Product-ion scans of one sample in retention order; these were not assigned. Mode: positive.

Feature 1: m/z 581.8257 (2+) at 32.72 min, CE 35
minor (5-25%)	219.109	459.451	525.538	602.403	786.524	898.715	899.649
major (25-60%)	516.509	564.367	572.945	731.488	788.535	917.667
dominant (>60%)	458.828	532.538	573.635	785.503	916.524

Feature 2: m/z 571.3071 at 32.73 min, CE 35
trace (<5%)	213.048
minor (5-25%)	231.174	329.216	553.162	554.273
dominant (>60%)	230.104

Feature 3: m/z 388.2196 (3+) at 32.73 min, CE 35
minor (5-25%)	219.037	247.076	367.296	376.616	450.141	507.682	523.737	785.530	786.544
major (25-60%)	373.100	516.579
dominant (>60%)	458.999	532.568

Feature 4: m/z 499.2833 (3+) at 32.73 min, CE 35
minor (5-25%)	446.599	450.074	569.334	634.543	674.303	684.058
major (25-60%)	422.835
dominant (>60%)	455.870	633.675	683.240

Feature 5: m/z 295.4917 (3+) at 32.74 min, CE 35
trace (<5%)	311.696
minor (5-25%)	263.203	280.302	283.917	302.979	360.608	369.383	605.412
major (25-60%)	274.603	289.605
dominant (>60%)	434.492

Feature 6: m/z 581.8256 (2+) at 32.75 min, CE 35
minor (5-25%)	219.160	247.066	786.630	788.601	898.615	899.581	902.565
major (25-60%)	516.430	525.553	564.580	572.922	731.496	785.497	917.659
dominant (>60%)	458.958	532.589	573.644	916.530

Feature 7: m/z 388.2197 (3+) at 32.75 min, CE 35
trace (<5%)	344.763	507.296
minor (5-25%)	219.062	247.071	367.192	376.756	450.081	507.986	523.613	525.601	785.515
major (25-60%)	373.093
dominant (>60%)	459.000	516.500	532.524

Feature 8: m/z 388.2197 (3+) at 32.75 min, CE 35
minor (5-25%)	219.142	247.024	367.079	367.786	376.692	450.051	460.039	507.670	517.471	523.673	525.548	785.471	786.460
major (25-60%)	373.180	533.158
dominant (>60%)	459.011	516.514	532.422

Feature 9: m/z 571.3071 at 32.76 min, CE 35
minor (5-25%)	213.129	231.040	329.161	553.226	554.221
dominant (>60%)	230.056

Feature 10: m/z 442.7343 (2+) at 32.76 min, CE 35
minor (5-25%)	434.854
dominant (>60%)	434.058

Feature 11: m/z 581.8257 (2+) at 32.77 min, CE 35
minor (5-25%)	219.149	247.028	507.649	574.048	788.571	898.651	899.645	902.600
major (25-60%)	516.489	525.622	564.744	731.470	917.539
dominant (>60%)	458.878	532.567	573.224	785.493	916.596

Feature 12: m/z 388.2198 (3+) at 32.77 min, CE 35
minor (5-25%)	219.197	247.010	367.190	376.587	450.069	507.628	523.654	525.553	785.543
major (25-60%)	373.262	516.469
dominant (>60%)	458.999	532.576

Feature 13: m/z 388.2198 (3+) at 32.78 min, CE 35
trace (<5%)	467.112
minor (5-25%)	219.079	247.006	367.201	376.516	450.110	507.731	523.688	525.757	533.518	785.563	786.632
major (25-60%)	373.186	459.605	516.323	516.985
dominant (>60%)	458.907	532.595

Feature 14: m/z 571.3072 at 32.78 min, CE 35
minor (5-25%)	213.121	231.144	329.206	553.181	554.207
dominant (>60%)	230.135

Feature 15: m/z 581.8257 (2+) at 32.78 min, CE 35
minor (5-25%)	247.055	517.109	561.392	564.301	786.518	788.577	899.588
major (25-60%)	516.374	525.667	532.396	533.137	574.038	731.472	785.531	917.651
dominant (>60%)	458.982	573.269	916.502

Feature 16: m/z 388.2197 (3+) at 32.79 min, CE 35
trace (<5%)	459.873	786.542
minor (5-25%)	219.212	246.988	367.361	376.829	450.114	508.084	517.528	523.719	524.416	533.475	785.562
major (25-60%)	373.126
dominant (>60%)	459.017	516.545	532.534

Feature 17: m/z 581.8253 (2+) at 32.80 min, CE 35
minor (5-25%)	219.112	507.705	564.195	786.651
major (25-60%)	247.132	516.432	525.615	573.965	731.519	785.495	788.705	899.583	917.554
dominant (>60%)	459.121	532.380	533.134	573.325	916.559

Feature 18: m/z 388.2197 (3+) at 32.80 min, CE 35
trace (<5%)	786.504
minor (5-25%)	219.056	246.992	367.263	376.660	450.139	460.035	507.737	517.655	524.098	525.502	533.488	573.571	785.589
major (25-60%)	373.136
dominant (>60%)	459.024	516.534	532.589

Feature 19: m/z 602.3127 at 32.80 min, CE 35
trace (<5%)	258.149	372.193
minor (5-25%)	342.225	371.287	389.215	453.483	567.269
major (25-60%)	454.218	584.332	585.343
dominant (>60%)	471.248

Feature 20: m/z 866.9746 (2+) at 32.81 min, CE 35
minor (5-25%)	401.352	492.412	562.207	620.478	853.661	1176.078	1719.303
major (25-60%)	449.310	576.042	577.417	580.418	597.936	604.516	792.471	850.472
dominant (>60%)	605.371	848.417	849.383

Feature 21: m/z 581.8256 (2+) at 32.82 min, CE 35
minor (5-25%)	219.074	507.628	574.026	689.472	786.560	898.558	899.647
major (25-60%)	516.365	525.519	564.279	731.485	785.486	788.586	917.646
dominant (>60%)	458.925	532.627	573.250	916.607

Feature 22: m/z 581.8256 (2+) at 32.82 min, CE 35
minor (5-25%)	247.103	466.972	789.541	902.611
major (25-60%)	507.525	516.519	525.532	564.484	573.962	731.472	788.509	899.498	917.593
dominant (>60%)	459.080	532.541	573.289	785.453	916.622

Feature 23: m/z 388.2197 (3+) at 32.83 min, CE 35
trace (<5%)	525.541	786.533
minor (5-25%)	219.198	247.081	367.196	376.756	449.877	450.543	459.994	507.666	517.532	523.646	785.508
major (25-60%)	373.174	516.575	532.368	533.072
dominant (>60%)	459.044

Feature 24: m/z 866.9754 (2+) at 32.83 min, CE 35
major (25-60%)	395.174	413.171	527.259	670.906	692.993	739.506	802.623	950.873	1645.035
dominant (>60%)	553.083	580.250	581.481	605.415	637.562	783.449	849.416	1008.276	1161.133

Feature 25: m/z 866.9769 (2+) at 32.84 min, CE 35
minor (5-25%)	413.291	594.024	598.027	599.550	681.097	701.325	738.512	751.635	830.821	839.478	989.496
major (25-60%)	521.798	604.505	605.507	657.489	711.294	849.831
dominant (>60%)	848.960

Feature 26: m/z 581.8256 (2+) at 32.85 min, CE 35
minor (5-25%)	219.146	247.036	507.637	564.375	786.557	788.599	898.675
major (25-60%)	516.464	525.615	532.366	533.116	574.114	731.502	785.543	917.533
dominant (>60%)	459.050	573.277	916.548

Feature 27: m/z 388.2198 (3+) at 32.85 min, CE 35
trace (<5%)	525.340
minor (5-25%)	219.036	247.084	367.358	376.644	449.798	450.474	459.932	507.640	523.640	524.539	533.486	785.524
major (25-60%)	373.247	516.378	517.029
dominant (>60%)	459.029	532.562

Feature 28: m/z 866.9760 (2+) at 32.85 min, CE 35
major (25-60%)	352.025	413.249	449.581	501.380	525.499	535.406	580.449	598.049	604.493	666.395	711.825	844.997	849.513	949.886	1718.920
dominant (>60%)	581.324	605.445	848.524

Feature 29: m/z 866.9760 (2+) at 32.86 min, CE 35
minor (5-25%)	372.134	562.955	622.582	752.642	802.534	1352.021
major (25-60%)	576.331	577.354	580.092	581.346	694.648	715.524	774.511	834.982	850.422	1724.303
dominant (>60%)	605.392	849.642

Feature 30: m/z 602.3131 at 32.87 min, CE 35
trace (<5%)	258.186	453.298	568.391
minor (5-25%)	342.122	371.269	372.226	389.287	567.308
major (25-60%)	454.202	584.313	585.350
dominant (>60%)	471.227

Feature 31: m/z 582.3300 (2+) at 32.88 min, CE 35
minor (5-25%)	219.068	525.384	899.622	902.603
major (25-60%)	247.078	459.645	516.534	533.009	574.221	731.474	786.481	788.541	917.563
dominant (>60%)	458.859	532.408	573.330	785.501	916.549

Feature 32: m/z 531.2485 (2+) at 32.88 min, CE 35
trace (<5%)	199.130	668.434	948.454
minor (5-25%)	227.029	473.671	474.805	522.415	737.399	817.353	836.494
dominant (>60%)	482.482	835.348

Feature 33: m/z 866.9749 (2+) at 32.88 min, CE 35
minor (5-25%)	563.173	582.125	587.519	653.125	785.097	837.828	1151.244
major (25-60%)	450.497	580.384	581.307	598.113	599.228	604.232	712.255	802.653	1055.452
dominant (>60%)	605.499	849.494

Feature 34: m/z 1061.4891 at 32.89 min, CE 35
trace (<5%)	945.567
minor (5-25%)	1043.455
dominant (>60%)	963.544

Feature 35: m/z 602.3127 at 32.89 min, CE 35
trace (<5%)	258.167	453.181
minor (5-25%)	342.247	371.288	372.263	389.284	567.385
major (25-60%)	454.272	584.342	585.285
dominant (>60%)	471.239

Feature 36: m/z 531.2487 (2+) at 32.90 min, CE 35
minor (5-25%)	199.194	227.044	473.682	474.778	522.546	668.398	737.399	817.286	836.421	948.341
dominant (>60%)	482.486	835.405

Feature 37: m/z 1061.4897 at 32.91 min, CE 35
trace (<5%)	945.550
minor (5-25%)	1043.432
dominant (>60%)	963.538

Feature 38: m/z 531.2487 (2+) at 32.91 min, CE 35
trace (<5%)	199.119	948.393
minor (5-25%)	227.018	473.612	474.851	522.364	522.992	737.388	817.364	836.417
dominant (>60%)	482.559	835.379

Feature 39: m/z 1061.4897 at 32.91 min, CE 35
trace (<5%)	1043.473
minor (5-25%)	1044.478
dominant (>60%)	963.539	964.536

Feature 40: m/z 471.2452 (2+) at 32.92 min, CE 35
trace (<5%)	566.425
minor (5-25%)	248.181	251.177	453.708	673.386	691.436	795.402
major (25-60%)	694.467
dominant (>60%)	462.417

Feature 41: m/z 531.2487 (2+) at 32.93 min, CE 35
trace (<5%)	474.749	668.368	818.442
minor (5-25%)	199.069	227.119	473.685	522.516	737.431	817.345	836.479	948.352
dominant (>60%)	482.469	835.396

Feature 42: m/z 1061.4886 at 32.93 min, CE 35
minor (5-25%)	945.551	1043.486
dominant (>60%)	963.604

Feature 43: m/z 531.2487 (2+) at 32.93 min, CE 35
trace (<5%)	199.044	738.421
minor (5-25%)	227.040	473.750	474.730	483.480	522.553	737.425	817.412	836.421
major (25-60%)	835.415
dominant (>60%)	482.537

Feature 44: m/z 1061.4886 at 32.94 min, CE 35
minor (5-25%)	1043.454
major (25-60%)	964.536
dominant (>60%)	963.592

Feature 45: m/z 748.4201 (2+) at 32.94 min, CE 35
trace (<5%)	1149.683	1262.743
minor (5-25%)	330.339	585.394	624.618	633.716	682.979	683.596	730.904	893.587	894.707	911.551	1148.653	1261.799
major (25-60%)	674.184	680.123
dominant (>60%)	739.674

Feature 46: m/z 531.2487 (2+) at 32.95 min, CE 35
trace (<5%)	199.097	473.730	738.427	948.483
minor (5-25%)	227.150	474.784	483.472	522.495	737.442	836.423
dominant (>60%)	482.566	835.344

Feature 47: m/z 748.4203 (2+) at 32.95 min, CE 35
trace (<5%)	894.704	1262.767
minor (5-25%)	330.331	585.359	614.662	624.677	633.630	683.638	731.215	893.557	911.564	1020.554	1148.691	1261.652
major (25-60%)	674.167	680.128	683.018
dominant (>60%)	739.618

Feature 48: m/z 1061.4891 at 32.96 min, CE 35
trace (<5%)	945.610
minor (5-25%)	1043.481
major (25-60%)	964.572
dominant (>60%)	963.600

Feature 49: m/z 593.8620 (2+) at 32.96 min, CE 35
trace (<5%)	464.468
minor (5-25%)	225.013	242.135	279.186	576.430	577.169	668.563
major (25-60%)	473.522	667.553	909.622	946.627
dominant (>60%)	908.623	945.589

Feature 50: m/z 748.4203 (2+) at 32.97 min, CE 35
trace (<5%)	330.333	614.680	912.637	1262.773
minor (5-25%)	585.331	624.624	633.691	673.975	674.617	680.202	731.161	740.571	893.615	911.570	1148.598	1261.772
major (25-60%)	683.210
dominant (>60%)	739.675

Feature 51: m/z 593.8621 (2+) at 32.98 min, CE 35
trace (<5%)	225.040	392.384	528.570	764.597
minor (5-25%)	242.115	576.501	668.564	720.523	909.707
major (25-60%)	279.181	473.498	667.520	946.683
dominant (>60%)	908.616	945.603

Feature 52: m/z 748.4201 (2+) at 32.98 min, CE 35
minor (5-25%)	585.362	614.713	624.665	633.636	669.122	683.567	730.873	893.613	894.666	911.514	1148.709	1261.694	1262.788
major (25-60%)	674.259	680.204	682.952	740.166
dominant (>60%)	739.497

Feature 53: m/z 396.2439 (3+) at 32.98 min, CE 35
minor (5-25%)	225.013	242.051	279.123	336.001	351.781	375.134	384.637	455.226	464.507	503.611	528.357	537.589	667.547	668.563	764.569	765.556
major (25-60%)	381.119
dominant (>60%)	473.515

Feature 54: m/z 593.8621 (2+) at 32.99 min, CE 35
trace (<5%)	280.174	464.579	720.552
minor (5-25%)	225.091	242.043	528.520	576.370	577.195	668.543	910.644	947.728
major (25-60%)	279.123	473.599	667.570	909.649	946.621
dominant (>60%)	908.657	945.641

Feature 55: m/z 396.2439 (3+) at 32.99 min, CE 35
minor (5-25%)	225.060	242.082	279.167	336.071	375.146	384.588	455.086	464.582	474.391	503.545	528.676	537.479	667.553	668.607	764.567	765.648
major (25-60%)	381.194
dominant (>60%)	473.576

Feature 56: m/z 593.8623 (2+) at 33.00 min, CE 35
trace (<5%)	224.989
minor (5-25%)	242.065	279.114	576.362	668.559	909.682
major (25-60%)	473.526	667.532	946.610
dominant (>60%)	908.649	945.636

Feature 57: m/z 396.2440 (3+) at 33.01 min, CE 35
trace (<5%)	765.564
minor (5-25%)	225.120	242.063	279.199	336.052	375.216	384.687	450.406	455.134	464.398	465.061	503.582	528.653	537.439	667.546	764.570
major (25-60%)	381.104
dominant (>60%)	473.533

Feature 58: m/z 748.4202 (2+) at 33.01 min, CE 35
trace (<5%)	614.617	675.087	730.923	731.609	1148.722
minor (5-25%)	330.227	585.398	624.603	633.600	674.225	683.026	683.666	893.599	911.575	1261.714
major (25-60%)	680.197
dominant (>60%)	739.753

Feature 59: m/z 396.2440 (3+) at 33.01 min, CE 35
minor (5-25%)	225.054	279.224	336.107	375.189	382.965	384.550	455.108	528.746	667.555	668.644	764.602	765.687
major (25-60%)	242.094	381.230	464.494	474.055	503.602
dominant (>60%)	473.409

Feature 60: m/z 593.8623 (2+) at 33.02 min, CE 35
trace (<5%)	280.230	764.585	890.621
minor (5-25%)	225.060	242.123	528.655	576.609	668.632	947.577
major (25-60%)	279.140	473.522	667.578	909.643	946.632
dominant (>60%)	908.651	945.607

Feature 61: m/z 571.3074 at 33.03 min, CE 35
trace (<5%)	213.175
minor (5-25%)	329.234	553.183
dominant (>60%)	230.127

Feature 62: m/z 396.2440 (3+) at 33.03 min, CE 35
trace (<5%)	454.744	668.631
minor (5-25%)	181.918	225.026	242.084	279.259	336.077	375.199	384.818	450.374	464.558	503.518	529.042	667.544	764.603	765.611
major (25-60%)	381.186
dominant (>60%)	473.538

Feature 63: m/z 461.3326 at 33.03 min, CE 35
trace (<5%)	419.387
minor (5-25%)	200.994	231.162	243.233	261.123	330.173	373.223	374.044	411.496	423.391	433.877
major (25-60%)	418.753	442.900
dominant (>60%)	451.931

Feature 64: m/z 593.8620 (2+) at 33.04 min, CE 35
trace (<5%)	225.106	720.456	764.531	891.941
minor (5-25%)	242.113	279.133	474.177	576.414	577.106	668.665	910.746	947.646
major (25-60%)	473.445	667.540	909.613	946.594
dominant (>60%)	908.618	945.584

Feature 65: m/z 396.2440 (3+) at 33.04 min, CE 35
trace (<5%)	668.549
minor (5-25%)	225.117	242.093	279.118	336.108	375.153	384.645	450.706	464.581	474.436	503.631	528.753	537.514	667.549	764.611	765.668
major (25-60%)	381.277
dominant (>60%)	473.551

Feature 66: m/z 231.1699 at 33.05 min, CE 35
dominant (>60%)	71.942	131.927	185.074	213.088

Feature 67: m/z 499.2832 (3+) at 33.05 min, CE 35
trace (<5%)	680.244
minor (5-25%)	446.411	450.051	568.909	674.254
major (25-60%)	422.763
dominant (>60%)	455.832	633.635	683.191

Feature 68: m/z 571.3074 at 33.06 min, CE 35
trace (<5%)	213.054
minor (5-25%)	329.288	553.188
dominant (>60%)	230.072

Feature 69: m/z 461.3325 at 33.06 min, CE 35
trace (<5%)	353.952	414.751
minor (5-25%)	197.147	201.005	242.998	261.199	330.120	374.419	412.382	418.190	418.848	423.409	442.172	452.525
major (25-60%)	231.181	433.678	442.960
dominant (>60%)	411.500

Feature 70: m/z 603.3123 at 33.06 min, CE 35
trace (<5%)	233.033	342.164
minor (5-25%)	261.018	360.255	389.197	454.305	457.303	471.224	472.330	504.246	584.409	585.293	586.422
dominant (>60%)	244.090	407.233

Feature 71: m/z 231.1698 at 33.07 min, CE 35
major (25-60%)	132.026
dominant (>60%)	71.898	185.050	213.029

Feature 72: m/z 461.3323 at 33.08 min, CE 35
trace (<5%)	201.019	363.002	385.308
minor (5-25%)	243.120	261.222	330.180	409.457	412.458	423.460	433.501	443.317
major (25-60%)	231.092	373.398
dominant (>60%)	411.437

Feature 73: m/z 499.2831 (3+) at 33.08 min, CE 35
trace (<5%)	456.787	674.010	674.701
minor (5-25%)	446.421	449.964	569.031	624.610	680.227
major (25-60%)	422.762
dominant (>60%)	455.799	633.659	683.167

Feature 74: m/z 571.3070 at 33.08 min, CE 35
minor (5-25%)	213.077	329.284	553.184
dominant (>60%)	230.157

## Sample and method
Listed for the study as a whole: food metagenome, blank sample
MS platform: LTQ-FT (Thermo Fisher Scientific)
Sample: organism: food metagenome; food: Cheeses (processed)
Dataset: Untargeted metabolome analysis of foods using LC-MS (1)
